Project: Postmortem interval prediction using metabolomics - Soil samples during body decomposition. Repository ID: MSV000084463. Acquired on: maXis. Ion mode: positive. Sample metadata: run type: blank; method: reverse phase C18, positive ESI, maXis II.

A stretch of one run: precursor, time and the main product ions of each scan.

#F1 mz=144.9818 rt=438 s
103.947:6 121.966:74 122.903:4 144.980:100

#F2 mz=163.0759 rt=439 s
105.027:100

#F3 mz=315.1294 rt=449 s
105.039:10 117.074:3 149.064:100 150.057:10 150.073:14 231.105:5 254.066:3 297.226:4

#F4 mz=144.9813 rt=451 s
121.935:9 121.967:98 126.124:9 144.979:100

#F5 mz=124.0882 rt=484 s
78.527:11 124.088:100

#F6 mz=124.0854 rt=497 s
121.042:3 124.085:100

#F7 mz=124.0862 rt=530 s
123.083:11 123.835:5 124.037:4 124.086:100

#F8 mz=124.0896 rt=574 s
123.091:9 123.969:7 124.034:3 124.064:12 124.089:100

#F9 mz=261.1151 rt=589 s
90.734:27 237.728:100

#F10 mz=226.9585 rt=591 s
90.965:24 90.980:100 154.947:12 158.971:91 159.964:6 162.961:32 181.170:29 211.102:64 211.224:9 226.957:92

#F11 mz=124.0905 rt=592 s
123.097:9 123.973:9 124.028:13 124.091:100

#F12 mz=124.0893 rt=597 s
78.024:3 105.956:3 124.088:100

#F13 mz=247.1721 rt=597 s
124.017:3 124.052:7 124.090:100 125.095:5 137.095:3 165.120:7 189.100:4 189.124:4 206.150:7 247.172:59

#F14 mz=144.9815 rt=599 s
103.957:14 114.956:12 115.963:10 116.972:11 117.974:9 121.935:15 121.968:84 123.960:15 132.971:30 144.979:100

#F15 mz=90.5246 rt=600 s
86.900:48 87.001:100 87.505:51
